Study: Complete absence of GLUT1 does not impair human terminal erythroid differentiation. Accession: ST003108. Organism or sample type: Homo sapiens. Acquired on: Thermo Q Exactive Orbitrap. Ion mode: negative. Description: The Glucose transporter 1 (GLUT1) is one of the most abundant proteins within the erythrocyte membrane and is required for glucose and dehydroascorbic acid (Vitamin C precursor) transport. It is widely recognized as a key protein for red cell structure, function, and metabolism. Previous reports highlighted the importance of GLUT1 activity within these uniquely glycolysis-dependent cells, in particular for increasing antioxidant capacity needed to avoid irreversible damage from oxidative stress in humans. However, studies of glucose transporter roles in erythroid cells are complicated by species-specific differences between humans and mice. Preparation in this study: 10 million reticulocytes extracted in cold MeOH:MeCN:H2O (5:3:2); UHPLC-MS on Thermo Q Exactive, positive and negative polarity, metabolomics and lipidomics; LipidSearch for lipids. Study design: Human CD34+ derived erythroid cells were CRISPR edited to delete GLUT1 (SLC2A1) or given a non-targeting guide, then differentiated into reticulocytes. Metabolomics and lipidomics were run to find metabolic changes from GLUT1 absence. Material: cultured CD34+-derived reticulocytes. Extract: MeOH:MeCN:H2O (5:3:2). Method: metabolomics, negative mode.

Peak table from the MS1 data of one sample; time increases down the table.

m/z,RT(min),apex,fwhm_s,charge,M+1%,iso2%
236.9390,0.76,3.6e4,8,-,-,-
370.8984,0.76,3.6e4,7,-,-,-
354.9246,0.76,3.1e4,9,-,-,-
302.9683,0.76,2.7e4,10,-,-,-
522.8469,0.76,2.3e4,8,-,-,-
538.8206,0.76,2.1e4,7,-,-,-
438.8857,0.76,2.0e4,8,-,-,-
234.9806,0.76,2.0e4,10,-,-,-
278.9239,0.76,2.0e4,10,-,-,-
606.8080,0.76,1.9e4,5,-,-,-
454.8598,0.76,1.9e4,9,-,-,-
210.9360,0.76,1.8e4,7,-,-,-
372.9139,0.76,1.7e4,8,-,-,-
318.9423,0.76,1.5e4,11,-,-,-
294.8978,0.76,1.5e4,7,-,-,-
388.8882,0.76,1.5e4,8,-,-,-
440.9014,0.76,1.4e4,7,-,-,-
456.8753,0.76,1.2e4,7,-,-,-
422.9119,0.76,1.1e4,9,-,-,-
512.8180,0.76,1.1e4,7,-,-,-
252.9131,0.76,1.0e4,8,-,-,-
402.9044,0.76,9.8e3,7,-,-,-
622.7813,0.76,9.8e3,5,-,-,-
496.8445,0.76,9.4e3,7,-,-,-
362.8855,0.76,9.4e3,8,-,-,-
468.8755,0.76,9.0e3,9,-,-,-
250.9548,0.76,8.9e3,11,-,-,-
452.9016,0.76,8.3e3,9,-,-,-
562.8398,0.76,7.8e3,6,-,-,-
444.8309,0.76,7.7e3,8,-,-,-
338.8875,0.76,7.6e3,10,-,-,-
404.8618,0.76,7.5e3,7,-,-,-
226.9101,0.76,7.3e3,7,-,-,-
528.7921,0.76,6.8e3,6,-,-,-
292.9397,0.76,6.8e3,9,-,-,-
378.8593,0.76,6.4e3,4,-,-,-
212.9202,0.76,6.3e3,7,-,-,-
688.8099,0.76,6.2e3,5,-,-,-
212.9331,0.76,5.9e3,7,-,-,-
546.8658,0.76,5.8e3,6,-,-,-
151.0388,0.76,5.7e3,37,-,-,-
336.8745,0.76,5.6e3,8,-,-,-
630.8277,0.76,5.1e3,5,-,-,-
510.8600,0.76,5.0e3,5,-,-,-
660.8181,0.76,4.8e3,4,-,-,-
472.8317,0.76,4.8e3,7,-,-,-
215.0321,0.76,4.8e3,9,-,-,-
524.8437,0.76,4.8e3,7,-,-,-
268.8952,0.76,4.6e3,4,-,-,-
598.7765,0.76,4.6e3,6,-,-,-
426.0219,0.76,4.2e3,9,-,-,-
498.8409,0.76,3.6e3,7,-,-,-
498.8625,0.76,3.6e3,2,-,-,-
346.8922,0.76,3.5e3,9,-,-,-
526.8343,0.76,3.4e3,7,-,-,-
568.8107,0.76,3.3e3,6,-,-,-
678.7829,0.76,3.2e3,4,-,-,-
442.8728,0.76,2.8e3,6,-,-,-
384.9146,0.77,1.1e4,11,-,-,-
344.8955,0.77,9.1e3,8,-,-,-
428.8567,0.77,8.3e3,7,-,-,-
494.8522,0.77,6.9e3,9,-,-,-
478.8783,0.77,6.1e3,9,-,-,-
346.9113,0.77,5.6e3,8,-,-,-
582.8030,0.77,5.5e3,4,-,-,-
484.8496,0.77,5.1e3,9,-,-,-
460.8049,0.77,4.9e3,6,-,-,-
514.8152,0.77,4.5e3,8,-,-,-
362.8668,0.77,4.3e3,7,-,-,-
612.7533,0.77,4.0e3,3,-,-,-
594.7882,0.77,3.9e3,6,-,-,-
568.7851,0.77,3.4e3,6,-,-,-
636.7982,0.77,3.3e3,4,-,-,-
730.7640,0.77,3.1e3,4,-,-,-
388.8695,0.77,2.9e3,12,-,-,-
414.9010,0.77,2.9e3,4,-,-,-
698.8156,0.77,2.8e3,4,-,-,-
578.8142,0.78,6.1e3,8,-,-,-
508.8686,0.78,4.6e3,6,-,-,-
278.9051,0.78,4.5e3,8,-,-,-
560.8241,0.78,4.4e3,7,-,-,-
530.7895,0.78,4.2e3,6,-,-,-
620.7988,0.78,3.9e3,8,-,-,-
552.8113,0.78,3.8e3,6,-,-,-
566.8281,0.78,3.6e3,5,-,-,-
113.0229,0.78,3.4e3,10,-,-,-
430.8532,0.78,3.2e3,11,-,-,-
610.7957,0.78,3.1e3,5,-,-,-
311.0239,0.78,3.0e3,8,-,-,-
360.8694,0.78,1.0e4,8,-,-,-
376.8434,0.78,6.1e3,8,-,-,-
198.0875,0.78,6.1e3,7,-,-,-
186.9380,0.78,4.6e3,13,-,-,-
286.8741,0.78,4.0e3,8,-,-,-
560.8815,0.78,3.3e3,8,-,-,-
492.8939,0.78,3.0e3,8,-,-,-
600.8170,0.78,2.9e3,8,-,-,-
308.8560,0.79,7.6e3,9,-,-,-
446.8280,0.79,4.0e3,6,-,-,-
400.8621,0.79,3.7e3,5,-,-,-
296.8952,0.79,3.6e3,7,-,-,-
634.7568,0.79,2.6e3,5,-,-,-
406.8749,0.79,2.2e3,4,-,-,-
302.9111,0.80,3.7e4,11,-,-,-
318.8849,0.80,2.2e4,10,-,-,-
316.9270,0.80,1.1e4,16,-,-,-
332.9009,0.80,7.1e3,13,-,-,-
138.0547,0.80,6.7e3,5,-,-,-
180.0655,0.80,5.3e3,4,-,-,-
154.9270,0.80,4.2e3,12,-,-,-
332.8748,0.80,3.6e3,10,-,-,-
180.9298,0.80,3.4e3,7,-,-,-
660.7600,0.80,3.0e3,4,-,-,-
462.8025,0.80,2.6e3,5,-,-,-
466.9169,0.80,2.3e3,5,-,-,-
286.9373,0.81,3.7e4,11,-,-,-
386.8726,0.81,1.9e4,9,-,-,-
130.0859,0.81,1.8e4,6,-,-,-
208.9204,0.81,1.7e4,12,-,-,-
224.8945,0.81,1.4e4,12,-,-,-
259.0731,0.81,1.3e4,12,-,-,-
276.9081,0.81,1.3e4,9,-,-,-
292.8822,0.81,1.2e4,9,-,-,-
168.9509,0.81,1.2e4,16,-,-,-
342.9036,0.81,1.1e4,12,-,-,-
300.9527,0.81,1.1e4,15,-,-,-
426.8648,0.81,9.2e3,9,-,-,-
334.8588,0.81,7.1e3,9,-,-,-
510.8259,0.81,6.3e3,8,-,-,-
248.9132,0.81,5.4e3,16,-,-,-
236.9217,0.81,5.3e3,6,-,-,-
644.7854,0.81,5.1e3,6,-,-,-
327.0606,0.81,4.7e3,10,-,-,-
316.9008,0.81,3.7e3,8,-,-,-
411.0221,0.81,3.7e3,3,-,-,-
628.8114,0.81,3.6e3,5,-,-,-
348.8487,0.81,3.4e3,7,-,-,-
398.9295,0.81,2.6e3,13,-,-,-
410.8910,0.82,6.6e3,10,-,-,-
210.9174,0.82,5.1e3,11,-,-,-
442.8388,0.82,4.9e3,9,-,-,-
294.8793,0.82,4.9e3,8,-,-,-
416.8362,0.82,3.8e3,6,-,-,-
544.8500,0.82,3.4e3,10,-,-,-
374.8852,0.82,3.2e3,12,-,-,-
145.9484,0.82,3.1e3,15,-,-,-
378.8406,0.82,3.1e3,6,-,-,-
508.8101,0.82,2.9e3,9,-,-,-
214.8656,0.82,2.9e3,12,-,-,-
400.8883,0.83,7.9e3,10,-,-,-
408.8753,0.83,7.5e3,9,-,-,-
424.8493,0.83,5.9e3,13,-,-,-
402.8459,0.83,5.8e3,8,-,-,-
476.8625,0.83,4.3e3,7,-,-,-
492.8365,0.83,4.1e3,9,-,-,-
356.9194,0.83,4.0e3,11,-,-,-
484.8235,0.83,3.8e3,7,-,-,-
340.9453,0.83,3.6e3,10,-,-,-
618.7835,0.83,3.5e3,4,-,-,-
252.8955,0.83,3.4e3,6,-,-,-
550.7954,0.83,3.1e3,5,-,-,-
500.7983,0.83,3.1e3,9,-,-,-
322.8719,0.83,2.9e3,3,-,-,-
314.9685,0.83,2.6e3,10,-,-,-
414.8205,0.83,2.4e3,11,-,-,-
616.7905,0.83,2.3e3,4,-,-,-
395.0479,0.83,2.3e3,6,-,-,-
266.8849,0.83,2.2e3,4,-,-,-
290.8593,0.83,1.9e3,4,-,-,-
234.9233,0.84,4.7e4,16,-,-,-
326.9297,0.84,9.7e3,10,-,-,-
340.8878,0.84,7.3e3,17,-,-,-
358.8775,0.84,7.3e3,13,-,-,-
440.8811,0.84,4.6e3,10,-,-,-
275.0472,0.84,4.2e3,14,-,-,-
280.8612,0.84,3.8e3,11,-,-,-
424.9068,0.84,3.4e3,10,-,-,-
230.9470,0.84,3.1e3,18,-,-,-
76.9573,0.84,2.8e3,21,-,-,-
527.9700,0.84,2.6e3,15,-,-,-
416.8619,0.84,2.5e3,13,-,-,-
290.8902,0.84,1.2e4,14,-,-,-
226.8917,0.84,4.7e3,11,-,-,-
374.8515,0.84,4.1e3,9,-,-,-
306.8641,0.84,3.5e3,16,-,-,-
320.8828,0.84,3.5e3,7,-,-,-
182.9667,0.84,3.1e3,9,-,-,-
233.1542,0.84,2.6e3,4,-,-,-
131.0812,0.84,2.3e3,15,-,-,-
398.8466,0.85,2.8e3,7,-,-,-
250.9103,0.85,2.2e3,10,-,-,-
380.8805,0.86,4.0e3,9,-,-,-
440.8231,0.86,3.7e3,8,-,-,-
150.9612,0.86,3.5e3,9,-,-,-
212.8733,0.86,2.7e3,17,-,-,-
390.8595,0.86,2.3e3,8,-,-,-
190.9540,0.87,2.8e4,19,-,-,-
206.9281,0.87,2.2e4,27,-,-,-
274.9163,0.87,2.0e4,14,-,-,-
258.9422,0.87,1.7e4,13,-,-,-
250.8974,0.87,1.6e4,15,-,-,-
100.9631,0.87,1.3e4,15,-,-,-
232.9650,0.87,1.2e4,30,-,-,-
162.9668,0.87,1.2e4,9,-,-,-
180.9252,0.87,8.6e3,22,-,-,-
128.9791,0.87,8.4e3,12,-,-,-
74.9603,0.87,8.2e3,16,-,-,-
144.9532,0.87,7.8e3,14,-,-,-
264.8873,0.87,7.0e3,12,-,-,-
146.9817,0.87,5.0e3,14,-,-,-
108.9004,0.87,5.0e3,13,-,-,-
262.8716,0.87,4.0e3,25,-,-,-
396.8543,0.87,4.0e3,11,-,-,-
304.9066,0.87,3.9e3,23,-,-,-
184.9149,0.87,3.6e3,16,-,-,-
372.8938,0.87,3.4e3,13,-,-,-
242.9431,0.87,3.3e3,19,-,-,-
235.9268,0.87,2.9e3,5,-,-,-
346.8330,0.87,2.9e3,16,-,-,-
490.8784,0.87,2.6e3,6,-,-,-
90.9342,0.87,2.6e3,16,-,-,-
364.9068,0.87,2.3e3,4,-,-,-
532.8290,0.87,2.3e3,6,-,-,-
506.8527,0.87,1.9e3,10,-,-,-
242.8660,0.87,1.8e3,9,-,-,-
141.0181,0.87,1.5e3,4,-,-,-
94.9790,0.88,2.8e4,9,-,-,-
356.8619,0.88,6.7e3,12,-,-,-
272.9579,0.88,4.9e3,13,-,-,-
324.9140,0.88,4.2e3,7,-,-,-
118.9502,0.88,3.7e3,14,-,-,-
132.9450,0.88,3.5e3,16,-,-,-
172.9847,0.88,3.5e3,13,-,-,-
392.9015,0.88,3.3e3,11,-,-,-
222.9361,0.88,2.9e3,14,-,-,-
123.9792,0.88,2.8e3,20,-,-,-
114.9788,0.88,2.7e3,19,-,-,-
142.9949,0.88,2.3e3,18,-,-,-
448.8678,0.88,2.3e3,8,-,-,-
266.8716,0.88,2.3e3,12,-,-,-
154.9949,0.88,2.3e3,15,-,-,-
174.0009,0.88,2.1e3,8,-,-,-
546.7866,0.88,2.0e3,4,-,-,-
482.8909,0.88,1.9e3,3,-,-,-
464.8416,0.89,2.8e3,12,-,-,-
110.8975,0.89,2.7e3,14,-,-,-
370.8518,0.90,2.0e3,9,-,-,-
312.8932,0.90,5.7e3,26,-,-,-
166.9353,0.90,3.9e3,20,-,-,-
372.8356,0.90,3.8e3,11,-,-,-
330.8589,0.90,3.1e3,16,-,-,-
422.8911,0.90,2.7e3,11,-,-,-
246.9210,0.90,2.5e3,20,-,-,-
182.9222,0.90,2.3e3,27,-,-,-
197.0034,0.90,2.1e3,10,-,-,-
462.8258,0.90,1.7e3,8,-,-,-
410.8703,0.90,1.5e3,3,-,-,-
248.9392,0.91,1.1e4,21,-,-,-
222.9023,0.91,8.1e3,25,-,-,-
354.9035,0.91,3.3e3,15,-,-,-
171.9458,0.91,3.3e3,5,-,-,-
208.9257,0.91,2.0e3,17,-,-,-
144.9635,0.91,1.8e3,2,-,-,-
220.9595,0.91,1.7e3,5,-,-,-
344.8753,0.91,1.6e3,5,-,-,-
288.8744,0.92,8.0e3,23,-,-,-
288.9319,0.92,6.1e3,19,-,-,-
378.8649,0.92,2.6e3,7,-,-,-
412.8284,0.92,2.2e3,4,-,-,-
322.8717,0.92,1.9e3,6,-,-,-
166.0498,0.92,1.6e3,4,-,-,-
187.0966,0.93,6.5e3,9,-,-,-
264.9133,0.93,3.4e3,18,-,-,-
262.9548,0.93,2.4e3,25,-,-,-
438.8648,0.93,2.4e3,13,-,-,-
266.8848,0.93,2.3e3,11,-,-,-
168.9719,0.93,2.1e3,4,-,-,-
286.9162,0.94,3.9e3,32,-,-,-
370.8775,0.94,2.9e3,11,-,-,-
454.8387,0.94,1.8e3,5,-,-,-
296.9191,0.95,2.9e3,14,-,-,-
134.9242,0.95,2.6e3,15,-,-,-
219.9527,0.95,2.1e3,4,-,-,-
262.9288,0.95,1.6e3,25,-,-,-
124.0389,0.95,1.6e3,2,-,-,-
226.9654,0.96,4.3e3,30,-,-,-
118.9253,0.96,3.4e3,9,-,-,-
232.9439,0.96,3.1e3,11,-,-,-
256.9589,0.96,2.3e3,9,-,-,-
99.0072,0.96,2.1e3,5,-,-,-
113.9248,0.96,2.0e3,6,-,-,-
216.8626,0.96,1.9e3,6,-,-,-
224.9001,0.96,1.9e3,6,-,-,-
211.0393,0.96,1.5e3,17,-,-,-
162.9554,0.96,1.5e3,7,-,-,-
446.8511,0.96,1.5e3,5,-,-,-
114.9326,0.96,9.8e3,16,-,-,-
158.8919,0.96,6.9e3,30,-,-,-
505.9879,0.96,6.6e3,46,-,-,-
220.9440,0.96,5.4e3,41,-,-,-
189.0159,0.96,5.2e3,9,-,-,-
222.8712,0.96,3.5e3,37,-,-,-
160.9482,0.96,3.3e3,17,-,-,-
152.9380,0.96,2.9e3,15,-,-,-
219.0768,0.96,2.7e3,10,-,-,-
304.8483,0.96,2.7e3,18,-,-,-
131.0336,0.96,2.0e3,6,-,-,-
398.8464,0.96,1.6e3,7,-,-,-
196.8991,0.97,6.0e3,27,-,-,-
100.9840,0.97,5.6e3,27,-,-,-
278.8454,0.97,3.9e3,17,-,-,-
214.9480,0.97,2.9e3,10,-,-,-
318.8380,0.97,2.4e3,23,-,-,-
138.9402,0.97,2.3e3,35,-,-,-
184.9249,0.97,2.3e3,6,-,-,-
386.8254,0.97,2.0e3,11,-,-,-
228.9635,0.97,2.0e3,5,-,-,-
344.8408,0.97,2.0e3,19,-,-,-
290.8593,0.97,2.0e3,5,-,-,-
268.9419,0.97,1.7e3,12,-,-,-
284.9157,0.97,1.6e3,7,-,-,-
320.0621,0.97,1.6e3,10,-,-,-
146.0446,0.97,1.5e3,2,-,-,-
194.8823,0.97,1.5e3,6,-,-,-
163.0601,0.97,1.4e3,5,-,-,-
272.9006,0.98,9.6e3,28,-,-,-
256.9264,0.98,5.0e3,31,-,-,-
302.8900,0.98,2.6e3,20,-,-,-
135.9195,0.98,1.9e3,16,-,-,-
384.8100,0.98,1.9e3,18,-,-,-
234.9754,0.98,1.5e3,4,-,-,-
344.9789,0.98,1.4e3,3,-,-,-
115.9192,0.99,3.3e4,6,-,-,-
198.0398,0.99,2.8e3,4,-,-,-
150.9458,0.99,2.0e3,4,-,-,-
95.9785,0.99,2.0e3,6,-,-,-
410.8125,0.99,1.7e3,7,-,-,-
246.9808,1.00,3.1e3,12,-,-,-
382.8177,1.00,1.6e3,11,-,-,-
118.9292,1.01,5.6e3,6,-,-,-
328.8669,1.01,4.6e3,20,-,-,-
190.0361,1.01,3.9e3,10,-,-,-
198.8964,1.01,2.5e3,20,-,-,-
158.0810,1.01,2.3e3,10,-,-,-
276.8533,1.01,2.0e3,10,-,-,-
242.8725,1.01,1.9e3,4,-,-,-
143.9143,1.01,1.9e3,4,-,-,-
236.8609,1.01,1.8e3,13,-,-,-
314.9687,1.01,1.7e3,3,-,-,-
671.0996,1.01,1.4e3,5,-,-,-
198.9702,1.01,2.2e3,25,-,-,-
101.9793,1.01,2.2e3,16,-,-,-
684.1728,1.01,1.7e3,14,-,-,-
254.9969,1.02,1.4e3,3,-,-,-
162.9668,1.04,1.3e4,7,-,-,-
278.9030,1.04,2.2e3,9,-,-,-
148.9485,1.04,2.0e3,16,-,-,-
110.0232,1.04,1.4e3,8,-,-,-
96.9746,1.04,1.4e3,4,-,-,-
274.9317,1.04,1.4e3,14,-,-,-
80.9152,1.05,2.5e3,8,-,-,-
342.8829,1.05,1.9e3,16,-,-,-
72.9915,1.05,1.4e3,3,-,-,-
368.8359,1.06,1.6e3,7,-,-,-
348.8485,1.06,1.4e3,4,-,-,-
302.8641,1.07,3.0e3,19,-,-,-
190.8874,1.07,2.3e3,12,-,-,-
73.0279,1.07,1.9e3,9,-,-,-
168.9719,1.07,1.6e3,10,-,-,-
231.0214,1.07,1.5e3,4,-,-,-
394.8960,1.07,1.4e3,13,-,-,-
314.9260,1.07,1.3e3,6,-,-,-
394.8385,1.07,2.8e3,17,-,-,-
803.1050,1.07,2.1e3,15,-,-,-
114.9885,1.07,2.1e3,7,-,-,-
146.0445,1.07,1.4e3,3,-,-,-
85.0279,1.07,1.4e3,9,-,-,-
432.8154,1.08,2.6e3,10,-,-,-
180.9509,1.08,1.8e3,6,-,-,-
220.9130,1.08,1.7e3,5,-,-,-
154.8832,1.08,1.6e3,4,-,-,-
238.9004,1.08,1.4e3,7,-,-,-
264.8689,1.09,1.6e3,18,-,-,-
125.0342,1.09,1.4e3,10,-,-,-
260.8794,1.10,5.3e3,27,-,-,-
366.8436,1.10,2.4e3,17,-,-,-
284.8980,1.10,1.4e3,4,-,-,-
270.9423,1.11,2.5e3,23,-,-,-
78.9172,1.12,2.4e3,8,-,-,-
236.9177,1.12,1.5e3,4,-,-,-
127.0386,1.12,1.5e3,7,-,-,-
445.0843,1.12,1.5e3,7,-,-,-
377.0039,1.12,1.3e3,4,-,-,-
326.9088,1.13,2.5e3,34,-,-,-
641.1261,1.13,1.6e3,6,-,-,-
463.1134,1.13,1.4e3,4,-,-,-
671.0994,1.15,1.9e3,6,-,-,-
220.9180,1.15,1.7e3,31,-,-,-
159.9810,1.15,1.4e3,7,-,-,-
160.9530,1.16,7.5e3,4,-,-,-
